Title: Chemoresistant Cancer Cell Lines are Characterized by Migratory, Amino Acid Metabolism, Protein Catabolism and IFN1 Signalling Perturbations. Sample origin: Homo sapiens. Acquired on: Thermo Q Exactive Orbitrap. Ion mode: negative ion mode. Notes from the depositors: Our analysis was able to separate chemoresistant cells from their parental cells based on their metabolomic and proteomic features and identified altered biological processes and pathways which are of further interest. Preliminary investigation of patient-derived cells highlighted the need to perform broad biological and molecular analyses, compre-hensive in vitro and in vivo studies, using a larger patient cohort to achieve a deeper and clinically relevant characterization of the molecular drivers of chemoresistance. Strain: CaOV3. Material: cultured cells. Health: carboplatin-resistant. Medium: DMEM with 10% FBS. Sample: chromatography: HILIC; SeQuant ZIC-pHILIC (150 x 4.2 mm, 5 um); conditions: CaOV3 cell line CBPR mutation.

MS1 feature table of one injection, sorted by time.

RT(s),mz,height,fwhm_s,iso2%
646,316.9180,1.3e6,15,-
646,274.8006,1.1e6,45,-
646,581.3743,1.0e6,60,-
646,199.1702,7.1e5,24,-
647,225.0065,4.0e6,11,54
647,137.1041,2.0e6,14,-
647,295.9735,1.1e6,12,-
647,233.9990,1.1e6,23,-
647,131.0845,1.1e6,13,-
647,146.0530,7.7e5,13,-
647,281.1115,6.8e5,9,-
647,406.0775,6.6e5,9,-
648,170.0795,2.3e6,15,-
648,130.0690,1.8e6,9,-
648,130.1069,1.0e6,13,-
648,320.9137,9.0e5,12,-
648,740.4969,7.8e5,14,-
648,171.0662,6.5e5,9,-
650,514.3260,2.6e6,25,-
650,276.7987,1.4e6,43,-
650,229.9830,1.3e6,10,-
651,227.9855,2.1e6,10,-
651,677.4966,7.2e5,34,-
652,138.8598,1.7e6,18,-
652,739.4964,1.2e6,15,-
652,243.9440,1.6e6,10,-
652,245.9419,1.4e6,24,-
652,214.7977,6.0e5,13,-
653,451.3281,4.1e6,25,-
653,513.3284,3.5e6,15,-
653,225.1606,3.4e6,44,-
653,103.0147,1.5e6,11,-
653,96.9354,7.0e5,45,-
654,116.0351,1.3e6,15,-
654,283.1636,8.0e5,11,-
654,238.7560,6.1e5,17,-
657,147.0490,2.6e6,15,-
657,585.2033,1.9e6,13,94
657,589.1988,7.3e5,10,-
657,208.0200,6.3e5,9,-
